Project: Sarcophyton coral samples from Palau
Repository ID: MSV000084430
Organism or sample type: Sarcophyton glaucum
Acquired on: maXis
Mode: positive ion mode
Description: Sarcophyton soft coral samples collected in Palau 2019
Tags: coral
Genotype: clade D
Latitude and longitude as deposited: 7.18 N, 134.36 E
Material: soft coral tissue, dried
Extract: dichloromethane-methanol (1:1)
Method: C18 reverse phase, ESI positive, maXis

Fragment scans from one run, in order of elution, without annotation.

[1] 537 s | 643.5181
top (60-100%) at m/z 500.4788 / 518.4899 / 262.2372.
high (25-60%) at m/z 501.4823 / 519.4930 / 280.2492.
mid (5-25%) at m/z 263.2406 / 502.4866 / 520.4974 / 281.2526.
low (0-5%) at m/z 334.2991.

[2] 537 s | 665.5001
top (60-100%) at m/z 665.5003 / 147.9868 / 540.4717 / 558.4844.
high (25-60%) at m/z 559.4880 / 541.4767.
mid (5-25%) at m/z 129.9738 / 538.5140 / 539.5169 / 542.4794 / 560.4903.
low (0-5%) at m/z 300.2769 / 282.2655 / 500.4814 / 148.9903 / 663.4789.

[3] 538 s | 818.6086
top (60-100%) at m/z 759.5338 / 818.6078 / 184.0504.
high (25-60%) at m/z 816.6036 / 760.5349 / 635.5357 / 146.9547.
mid (5-25%) at m/z 798.5906 / 613.5565 / 761.5388 / 636.5468 / 104.0745 / 799.5967 / 86.0610 / 614.5557 / 687.4763 / 569.3098 / 762.5433.

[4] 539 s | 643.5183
top (60-100%) at m/z 500.4791 / 518.4900 / 262.2372.
high (25-60%) at m/z 501.4827 / 519.4933 / 280.2490.
mid (5-25%) at m/z 263.2404 / 502.4864 / 520.4974 / 281.2529.
low (0-5%) at m/z 334.2994 / 245.2095 / 625.5060.

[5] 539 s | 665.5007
top (60-100%) at m/z 558.4846 / 665.4999 / 147.9867 / 540.4723.
high (25-60%) at m/z 559.4882 / 541.4771.
mid (5-25%) at m/z 129.9743 / 538.5185 / 560.4895 / 542.4847.
low (0-5%) at m/z 539.5220 / 300.2770 / 622.0306.

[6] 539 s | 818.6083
top (60-100%) at m/z 759.5340 / 818.6067 / 184.0505 / 816.6041 / 760.5357.
high (25-60%) at m/z 635.5395 / 146.9550.
mid (5-25%) at m/z 798.5928 / 636.5416 / 613.5558 / 761.5425 / 799.5955 / 104.0746 / 614.5568 / 86.0613 / 132.0736.

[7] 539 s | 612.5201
top (60-100%) at m/z 612.5193.
mid (5-25%) at m/z 297.1920 / 84.9930 / 610.5020 / 195.1534 / 177.1399.
low (0-5%) at m/z 325.2014 / 298.1951 / 257.2312 / 144.0751 / 295.1774 / 239.2179 / 356.2686 / 97.0684 / 95.0512 / 326.2051 / 359.2176 / 282.2659.

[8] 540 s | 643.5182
top (60-100%) at m/z 500.4792 / 518.4899 / 262.2371.
high (25-60%) at m/z 501.4823 / 519.4935 / 280.2488.
mid (5-25%) at m/z 263.2404 / 520.4973 / 502.4868 / 281.2532.
low (0-5%) at m/z 334.2991 / 256.2478.

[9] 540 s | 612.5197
top (60-100%) at m/z 612.5198.
mid (5-25%) at m/z 297.1922 / 84.9929 / 177.1401 / 195.1520 / 610.5012.
low (0-5%) at m/z 298.1963 / 325.2015 / 257.2310 / 144.0751 / 239.2193 / 295.1783 / 356.2686 / 85.0655 / 326.2087 / 193.1372 / 97.0669 / 95.0507.

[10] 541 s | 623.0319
top (60-100%) at m/z 623.0313 / 540.0035.
high (25-60%) at m/z 477.9845 / 558.0158.
mid (5-25%) at m/z 475.9898 / 455.9821 / 393.9636 / 413.9682 / 415.9656 / 541.0057 / 331.9417 / 351.9502 / 289.9295.
low (0-5%) at m/z 262.2356 / 373.9548 / 207.1542 / 457.9786 / 478.9834.

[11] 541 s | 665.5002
top (60-100%) at m/z 558.4831 / 665.5004 / 147.9867 / 540.4736.
high (25-60%) at m/z 559.4871 / 541.4773.
mid (5-25%) at m/z 129.9731 / 538.5189 / 539.5203 / 560.4918 / 542.4757.

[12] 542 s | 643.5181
top (60-100%) at m/z 500.4792 / 518.4901 / 262.2373.
high (25-60%) at m/z 501.4826 / 519.4934 / 280.2492.
mid (5-25%) at m/z 263.2405 / 502.4868 / 520.4980 / 281.2532.
low (0-5%) at m/z 334.2991 / 625.5067 / 95.0518 / 256.2476.

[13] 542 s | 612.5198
top (60-100%) at m/z 612.5196.
mid (5-25%) at m/z 297.1926 / 84.9930 / 195.1529 / 177.1403.
low (0-5%) at m/z 298.1954 / 239.2194 / 257.2324 / 610.5027 / 144.0747 / 356.2710 / 95.0514 / 153.1378 / 325.2042 / 109.0695 / 85.9962 / 295.1759.

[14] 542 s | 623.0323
top (60-100%) at m/z 623.0320 / 540.0032.
high (25-60%) at m/z 477.9843 / 558.0151.
mid (5-25%) at m/z 475.9902 / 393.9627 / 455.9823 / 413.9695 / 415.9649 / 331.9434 / 541.0075 / 351.9497 / 289.9290.
low (0-5%) at m/z 207.1534 / 457.9760 / 165.1402 / 353.9449.

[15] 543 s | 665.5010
top (60-100%) at m/z 665.5000 / 558.4845 / 540.4722 / 147.9870.
high (25-60%) at m/z 541.4754 / 559.4869.
mid (5-25%) at m/z 538.5184 / 129.9742 / 560.4906 / 542.4814.
low (0-5%) at m/z 539.5149 / 500.4791 / 300.2773.

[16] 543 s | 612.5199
top (60-100%) at m/z 612.5193.
mid (5-25%) at m/z 297.1928 / 84.9929 / 195.1524 / 177.1404.
low (0-5%) at m/z 144.0755 / 298.1962 / 257.2316 / 239.2196 / 356.2693 / 196.1567 / 111.0853 / 610.5088 / 109.0688 / 97.0673 / 123.0866 / 95.0509 / 85.9960.

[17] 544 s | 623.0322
top (60-100%) at m/z 623.0321 / 540.0034.
high (25-60%) at m/z 477.9855 / 558.0142.
mid (5-25%) at m/z 393.9630 / 475.9906 / 455.9818 / 415.9658 / 331.9434 / 413.9687 / 541.0052 / 351.9507 / 207.1536.
low (0-5%) at m/z 262.2380 / 289.9298 / 457.9767 / 165.1391 / 353.9454.

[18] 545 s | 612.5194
top (60-100%) at m/z 612.5197.
mid (5-25%) at m/z 297.1927 / 84.9928 / 195.1524 / 177.1407 / 298.1961.
low (0-5%) at m/z 257.2311 / 144.0754 / 239.2212 / 356.2681 / 325.2037 / 95.0513 / 610.4996 / 97.0675 / 171.0410 / 81.0355 / 196.1551 / 299.1985.

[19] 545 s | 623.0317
top (60-100%) at m/z 623.0323 / 540.0037.
high (25-60%) at m/z 477.9846.
mid (5-25%) at m/z 558.0145 / 393.9626 / 455.9819 / 475.9898 / 415.9663 / 413.9697 / 541.0060 / 331.9426 / 351.9496 / 207.1544 / 165.1393.
low (0-5%) at m/z 289.9297 / 478.9824 / 262.2379.

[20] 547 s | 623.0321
top (60-100%) at m/z 623.0320 / 540.0039.
high (25-60%) at m/z 477.9839 / 558.0146.
mid (5-25%) at m/z 475.9881 / 393.9622 / 455.9818 / 415.9655 / 331.9422 / 413.9699 / 541.0062 / 351.9497 / 207.1540 / 289.9299.
low (0-5%) at m/z 269.9221 / 165.1397 / 353.9447 / 457.9797.

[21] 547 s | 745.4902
top (60-100%) at m/z 184.0508 / 745.4892.
mid (5-25%) at m/z 493.2740 / 494.2773 / 185.0534.

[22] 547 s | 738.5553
top (60-100%) at m/z 260.2213 / 280.2486.
high (25-60%) at m/z 558.4866 / 376.3135 / 361.2634 / 243.1935 / 540.4742 / 278.2325 / 522.4633 / 184.0508 / 394.3240 / 559.4898 / 309.2314 / 261.2249.
mid (5-25%) at m/z 541.4788 / 510.4633 / 281.2508 / 109.0696.

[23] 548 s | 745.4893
top (60-100%) at m/z 184.0508.
high (25-60%) at m/z 745.4897.
mid (5-25%) at m/z 493.2733.
low (0-5%) at m/z 185.0543 / 494.2769.

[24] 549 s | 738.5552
top (60-100%) at m/z 184.0508 / 260.2209 / 361.2637 / 280.2484.
high (25-60%) at m/z 613.5526 / 540.4744 / 376.3074 / 558.4888 / 522.4650 / 738.5588 / 679.4670 / 182.0340 / 309.2341 / 362.2683 / 614.5596.
mid (5-25%) at m/z 243.1939 / 293.2699 / 261.2236.

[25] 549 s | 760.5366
top (60-100%) at m/z 184.0517.
high (25-60%) at m/z 760.5374.
mid (5-25%) at m/z 757.5778 / 758.5728 / 349.1887 / 185.0535 / 350.1936.
low (0-5%) at m/z 147.9865.

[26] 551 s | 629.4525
top (60-100%) at m/z 629.4528.
high (25-60%) at m/z 327.2189 / 325.2023 / 627.4399.
mid (5-25%) at m/z 626.5235 / 326.2054 / 328.2194 / 627.5348 / 343.2158 / 341.1962.
low (0-5%) at m/z 428.3697 / 575.4263 / 626.4595 / 361.2631 / 263.2386 / 355.0629 / 377.2979 / 262.2329.

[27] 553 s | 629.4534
top (60-100%) at m/z 629.4557 / 325.2017 / 627.4383.
high (25-60%) at m/z 327.2163.
mid (5-25%) at m/z 626.5282 / 326.2068 / 428.3641 / 357.1975 / 343.2133 / 341.1932 / 328.2195.
low (0-5%) at m/z 627.5307 / 575.4233 / 501.4890 / 95.0511 / 361.2628 / 161.1104 / 626.4447.

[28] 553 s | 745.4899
top (60-100%) at m/z 184.0508 / 745.4901.
mid (5-25%) at m/z 497.3046 / 489.2411.
low (0-5%) at m/z 185.0535.

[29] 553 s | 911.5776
top (60-100%) at m/z 911.5781.
low (0-5%) at m/z 659.3622 / 745.4863 / 655.3306 / 660.3666 / 746.4962 / 104.0737 / 314.2673 / 184.0509 / 313.2633 / 656.3295 / 661.3686 / 908.6969 / 749.5170 / 851.5612 / 909.6569 / 321.3050 / 909.6975.

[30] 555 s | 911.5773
top (60-100%) at m/z 911.5768.
mid (5-25%) at m/z 659.3624.
low (0-5%) at m/z 655.3310 / 660.3671 / 749.5219 / 313.2601 / 656.3347 / 104.0739 / 184.0495 / 750.5215.

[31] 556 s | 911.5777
top (60-100%) at m/z 911.5778.
mid (5-25%) at m/z 527.2974 / 415.1682 / 471.2355 / 659.3629 / 184.0510 / 104.0746.
low (0-5%) at m/z 563.2291 / 655.3320 / 259.1529 / 581.2324 / 851.5607 / 656.3362 / 132.0731 / 731.4149 / 675.3549 / 619.2897 / 749.5177.

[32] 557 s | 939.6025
top (60-100%) at m/z 939.6022.
low (0-5%) at m/z 681.5810 / 937.5887 / 518.4909 / 682.5900 / 527.2966 / 500.4762 / 528.2982 / 519.4887 / 472.2406.

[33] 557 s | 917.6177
top (60-100%) at m/z 415.1682 / 527.2977 / 471.2331.
high (25-60%) at m/z 581.2364 / 528.3015 / 563.2267 / 416.1701.
mid (5-25%) at m/z 472.2363 / 637.2997 / 731.4183 / 619.2894 / 675.3560 / 305.9683 / 676.3571 / 582.2407 / 583.3618 / 732.4187 / 693.3654.

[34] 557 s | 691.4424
top (60-100%) at m/z 691.4402 / 688.4834.
high (25-60%) at m/z 689.4841 / 251.0768 / 269.0858.
mid (5-25%) at m/z 631.4190 / 628.4581 / 632.4330 / 233.0609 / 308.1378 / 629.4565 / 205.0658 / 252.0746 / 566.5479 / 519.2906.
low (0-5%) at m/z 516.3234 / 579.3086 / 327.2178.

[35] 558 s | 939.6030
top (60-100%) at m/z 939.6023.
low (0-5%) at m/z 681.5814 / 937.5833 / 518.4915 / 774.5540 / 500.4802 / 605.4046 / 775.5604 / 528.3015 / 682.5832 / 415.1661 / 416.1751 / 471.2335 / 527.2919 / 207.9791 / 662.4056 / 519.4980.

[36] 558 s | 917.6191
top (60-100%) at m/z 415.1683 / 527.2980 / 471.2325.
high (25-60%) at m/z 528.3000 / 305.9658 / 581.2368 / 472.2386.
mid (5-25%) at m/z 416.1697 / 675.3578 / 619.2929 / 731.4195 / 563.2250 / 637.3000 / 625.2209 / 693.3635 / 582.2382 / 639.2837 / 643.2304.

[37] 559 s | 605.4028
top (60-100%) at m/z 605.4014.
high (25-60%) at m/z 225.0567.
mid (5-25%) at m/z 545.3804 / 493.2724 / 433.2483 / 207.0450 / 546.3826.
low (0-5%) at m/z 179.0481 / 226.0603 / 602.4798 / 434.2516 / 494.2760 / 602.4424 / 603.4863 / 603.4356 / 489.3153 / 321.1198 / 547.3806.

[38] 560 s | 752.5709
top (60-100%) at m/z 280.2493 / 257.2100 / 554.4922.
high (25-60%) at m/z 274.2386 / 572.5019 / 275.2230 / 376.3118 / 555.4941.
mid (5-25%) at m/z 394.3242 / 179.1558 / 281.2536 / 95.0518 / 536.4802 / 573.5052 / 81.0341 / 292.2516 / 258.2139 / 173.1085.

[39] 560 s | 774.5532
top (60-100%) at m/z 774.5528.
high (25-60%) at m/z 184.0508.
low (0-5%) at m/z 185.0539 / 772.6266 / 612.4960.

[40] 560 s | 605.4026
top (60-100%) at m/z 605.4017.
high (25-60%) at m/z 225.0566.
mid (5-25%) at m/z 545.3786 / 602.4404 / 433.2512 / 546.3831 / 207.0450 / 493.2723 / 603.4449 / 226.0599.
low (0-5%) at m/z 179.0455 / 161.0351 / 434.2521 / 189.0320 / 494.2735 / 490.3079 / 547.3871 / 321.1173.

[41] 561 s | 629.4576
top (60-100%) at m/z 629.4550.
high (25-60%) at m/z 327.2180 / 325.2025.
mid (5-25%) at m/z 627.4347 / 225.0571 / 571.3935 / 341.1969 / 626.5374 / 328.2238 / 326.2058.
low (0-5%) at m/z 627.5290 / 428.3664 / 572.4000 / 343.2109 / 323.1876 / 626.4501 / 529.4028 / 345.2334.

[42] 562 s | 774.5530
top (60-100%) at m/z 184.0509.
high (25-60%) at m/z 774.5521.
mid (5-25%) at m/z 772.6245.
low (0-5%) at m/z 185.0546.

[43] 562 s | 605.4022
top (60-100%) at m/z 605.4030.
high (25-60%) at m/z 602.4389 / 225.0569.
mid (5-25%) at m/z 545.3777 / 603.4443 / 207.0452 / 493.2736 / 433.2487 / 490.3095 / 546.3828.
low (0-5%) at m/z 226.0620 / 179.0496 / 321.1186 / 547.3871 / 281.1217 / 491.3056 / 494.2756 / 161.0344.

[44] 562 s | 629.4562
top (60-100%) at m/z 629.4541.
high (25-60%) at m/z 325.2017 / 327.2182.
mid (5-25%) at m/z 627.4424 / 571.3973 / 341.2005 / 225.0561 / 626.5309 / 326.2039 / 572.4083 / 428.3679.
low (0-5%) at m/z 328.2228 / 207.0437 / 529.3943 / 343.2176 / 626.4575 / 627.5408 / 147.0891.

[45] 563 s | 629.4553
top (60-100%) at m/z 629.4527.
high (25-60%) at m/z 325.2027 / 327.2182 / 627.4410.
mid (5-25%) at m/z 326.2065 / 328.2234 / 341.1980 / 343.2137 / 626.5232 / 428.3671.
low (0-5%) at m/z 627.5228 / 225.0583 / 571.4001 / 369.3407 / 345.2254 / 359.2876 / 357.1990 / 340.1852.

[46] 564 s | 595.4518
top (60-100%) at m/z 595.4526.
mid (5-25%) at m/z 341.1950 / 313.1838 / 343.2112 / 339.1835 / 593.4252.
low (0-5%) at m/z 592.6724 / 340.1897 / 310.3008 / 342.2075 / 324.3117 / 264.2535 / 593.6749 / 578.6034 / 95.0514 / 314.1844 / 340.3177 / 580.5616.

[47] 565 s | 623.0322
top (60-100%) at m/z 623.0314 / 540.0041.
high (25-60%) at m/z 477.9846 / 558.0142.
mid (5-25%) at m/z 393.9613 / 475.9886 / 455.9815 / 415.9645 / 413.9702 / 541.0068 / 331.9422 / 351.9493 / 289.9297 / 457.9772.
low (0-5%) at m/z 559.0176 / 395.9592.

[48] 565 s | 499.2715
top (60-100%) at m/z 499.2706.
high (25-60%) at m/z 497.3930.
mid (5-25%) at m/z 181.0253 / 184.8647 / 153.0282.
low (0-5%) at m/z 109.0340 / 81.0337.

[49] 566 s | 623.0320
top (60-100%) at m/z 623.0323 / 540.0032.
high (25-60%) at m/z 477.9841.
mid (5-25%) at m/z 558.0148 / 475.9891 / 455.9822 / 393.9637 / 415.9657 / 413.9709 / 541.0059 / 331.9426 / 351.9505.
low (0-5%) at m/z 289.9286 / 457.9794 / 353.9451 / 395.9582 / 290.9142 / 269.9230.

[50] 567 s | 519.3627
top (60-100%) at m/z 519.3621.
high (25-60%) at m/z 517.3817.
mid (5-25%) at m/z 407.2329 / 408.2374.
low (0-5%) at m/z 237.1274 / 500.4753 / 295.1000 / 280.2502.

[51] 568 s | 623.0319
top (60-100%) at m/z 623.0319 / 540.0039.
high (25-60%) at m/z 477.9853 / 558.0156.
mid (5-25%) at m/z 475.9902 / 393.9614 / 455.9811 / 413.9707 / 415.9650 / 541.0065 / 331.9431 / 351.9497.
low (0-5%) at m/z 457.9778 / 289.9292 / 269.9217 / 353.9467.

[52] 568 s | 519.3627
top (60-100%) at m/z 519.3628.
high (25-60%) at m/z 517.3833.
mid (5-25%) at m/z 407.2349 / 237.1281.
low (0-5%) at m/z 408.2335 / 500.4764.

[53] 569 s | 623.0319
top (60-100%) at m/z 623.0323 / 540.0040.
high (25-60%) at m/z 477.9849 / 558.0156.
mid (5-25%) at m/z 475.9888 / 393.9636 / 455.9823 / 415.9642 / 413.9712 / 541.0076 / 331.9434 / 351.9509 / 289.9285 / 457.9735.
low (0-5%) at m/z 353.9474 / 478.9805 / 269.9222 / 290.9114.

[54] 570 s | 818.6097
top (60-100%) at m/z 759.5342 / 818.6072.
high (25-60%) at m/z 184.0506 / 760.5365 / 816.6021.
mid (5-25%) at m/z 635.5370 / 146.9550 / 613.5542 / 761.5426 / 636.5409 / 798.5933 / 799.5990 / 614.5598 / 104.0751 / 86.0610.
low (0-5%) at m/z 85.0659.

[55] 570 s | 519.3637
top (60-100%) at m/z 517.3827.
high (25-60%) at m/z 519.3643.
mid (5-25%) at m/z 237.1299 / 500.4785 / 407.2297.

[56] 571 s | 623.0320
top (60-100%) at m/z 623.0311 / 540.0039.
high (25-60%) at m/z 477.9848 / 558.0146.
mid (5-25%) at m/z 393.9625 / 475.9901 / 455.9827 / 413.9699 / 415.9661 / 331.9428 / 541.0051 / 351.9490 / 457.9794 / 353.9474.
low (0-5%) at m/z 289.9287 / 290.9142 / 478.9823 / 287.9334.

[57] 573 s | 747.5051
top (60-100%) at m/z 184.0507 / 747.5049.
mid (5-25%) at m/z 497.3036 / 185.0542 / 491.2576.
low (0-5%) at m/z 498.3065.

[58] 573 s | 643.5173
top (60-100%) at m/z 518.4895 / 500.4783 / 262.2369.
high (25-60%) at m/z 519.4934 / 501.4815 / 520.5028.
mid (5-25%) at m/z 502.4919 / 280.2483 / 264.2522 / 263.2422 / 641.4752 / 281.2531 / 356.1852 / 341.1960 / 625.5068.
low (0-5%) at m/z 521.5123 / 522.5193 / 327.2166.

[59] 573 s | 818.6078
top (60-100%) at m/z 759.5341 / 818.6084.
high (25-60%) at m/z 184.0505 / 760.5384 / 816.6027 / 146.9557 / 635.5389 / 747.5053.
mid (5-25%) at m/z 748.5096 / 613.5555 / 636.5414 / 761.5391 / 798.5959 / 497.3054.
low (0-5%) at m/z 614.5574 / 799.6028 / 104.0734 / 86.0611.

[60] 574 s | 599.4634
top (60-100%) at m/z 599.4636.
high (25-60%) at m/z 597.4482.
mid (5-25%) at m/z 341.1976 / 343.2137 / 345.2292.
low (0-5%) at m/z 342.2029 / 596.4357 / 344.2165 / 340.1912 / 347.2487 / 578.5880 / 580.5685.

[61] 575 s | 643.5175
top (60-100%) at m/z 518.4901 / 500.4793 / 262.2373.
high (25-60%) at m/z 519.4925 / 501.4815 / 280.2509 / 520.5045 / 502.4922.
mid (5-25%) at m/z 264.2517 / 641.4717 / 263.2384 / 356.1842 / 503.4992 / 281.2532 / 245.2075 / 334.2974 / 583.4657 / 521.5101.

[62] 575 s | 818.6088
top (60-100%) at m/z 759.5358 / 818.6076.
high (25-60%) at m/z 184.0511 / 760.5378 / 146.9554 / 635.5382 / 816.6021.
mid (5-25%) at m/z 636.5454 / 613.5535 / 761.5385 / 798.5917 / 747.5071 / 799.5949 / 86.0608.
low (0-5%) at m/z 637.5455 / 614.5605 / 104.0750.

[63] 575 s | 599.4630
top (60-100%) at m/z 599.4631.
high (25-60%) at m/z 597.4487.
mid (5-25%) at m/z 343.2131 / 341.1973 / 345.2301.
low (0-5%) at m/z 596.4345 / 344.2159 / 405.2904 / 245.1333 / 340.3135 / 139.0453 / 121.0735 / 342.1993 / 580.5681 / 539.3947 / 147.0903 / 596.5981.

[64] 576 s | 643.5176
top (60-100%) at m/z 518.4890 / 500.4789 / 262.2376.
high (25-60%) at m/z 501.4817 / 519.4940 / 502.4934 / 280.2494 / 520.5044.
mid (5-25%) at m/z 264.2526 / 641.4702 / 263.2407 / 356.1856 / 581.4496 / 521.5100 / 281.2552 / 256.2498 / 503.4949 / 334.3015.

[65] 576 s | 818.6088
top (60-100%) at m/z 759.5331 / 818.6080 / 760.5360.
high (25-60%) at m/z 184.0507 / 635.5356 / 816.6006 / 146.9556.
mid (5-25%) at m/z 613.5522 / 636.5422 / 761.5420 / 798.5912 / 614.5561 / 104.0750 / 86.0610 / 747.5047 / 637.5519.
low (0-5%) at m/z 85.0660.

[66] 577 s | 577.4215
top (60-100%) at m/z 577.4212.
mid (5-25%) at m/z 325.2026.
low (0-5%) at m/z 575.4207 / 363.1606 / 419.2301 / 135.0871 / 326.2078 / 574.4622 / 327.2226 / 121.0719 / 364.1643 / 307.0973 / 147.0921 / 282.2643 / 137.1050 / 324.2747 / 323.1845 / 95.0506.

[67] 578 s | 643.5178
top (60-100%) at m/z 518.4891 / 500.4797 / 262.2369.
high (25-60%) at m/z 501.4829 / 356.1859 / 520.5060 / 519.4924 / 502.4922 / 280.2495.
mid (5-25%) at m/z 641.4741 / 264.2525 / 263.2396 / 193.0985 / 521.5101 / 357.1898 / 640.4623 / 281.2532 / 581.4496.

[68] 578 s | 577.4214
top (60-100%) at m/z 577.4228.
high (25-60%) at m/z 575.4253.
mid (5-25%) at m/z 325.2015 / 574.4470 / 323.1821 / 326.2037 / 295.1770 / 363.1616 / 145.0748 / 147.0910.
low (0-5%) at m/z 184.0523 / 282.2646 / 157.0767 / 121.0707 / 131.0569 / 347.2518 / 161.1102 / 135.0886.

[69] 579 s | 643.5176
top (60-100%) at m/z 500.4793 / 356.1852 / 518.4891 / 262.2367.
high (25-60%) at m/z 501.4824 / 520.5037 / 280.2490 / 502.4937 / 519.4939 / 641.4760.
mid (5-25%) at m/z 357.1887 / 264.2525 / 193.0980 / 581.4505 / 503.4987 / 521.5095 / 583.4667 / 263.2419.

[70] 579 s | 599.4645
top (60-100%) at m/z 599.4637 / 597.4485.
mid (5-25%) at m/z 343.2133 / 245.1341 / 341.1974 / 345.2285 / 596.4328.
low (0-5%) at m/z 580.5682 / 344.2148 / 342.2053 / 581.4525 / 457.3558.

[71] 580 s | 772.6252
top (60-100%) at m/z 184.0507.
mid (5-25%) at m/z 772.6215 / 185.0545.
low (0-5%) at m/z 497.3072.

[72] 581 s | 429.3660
top (60-100%) at m/z 165.0667.
mid (5-25%) at m/z 163.0866 / 149.0685 / 429.3678 / 191.0839 / 205.1023 / 166.0695 / 177.0676 / 427.2906 / 219.1179.
low (0-5%) at m/z 135.0523 / 233.1349 / 201.1042 / 187.0889.

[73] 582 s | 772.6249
top (60-100%) at m/z 184.0509.
mid (5-25%) at m/z 497.3052 / 772.6273 / 185.0536 / 355.0590 / 517.2737.
low (0-5%) at m/z 769.5991.

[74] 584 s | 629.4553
top (60-100%) at m/z 629.4542.
high (25-60%) at m/z 325.2023 / 627.4489 / 327.2181.
mid (5-25%) at m/z 626.5359 / 326.2064 / 343.2167 / 627.5341 / 428.3711 / 341.1971 / 373.2219.
low (0-5%) at m/z 328.2227 / 84.9926 / 311.2132 / 133.0734 / 626.4705 / 626.4330 / 569.4645.
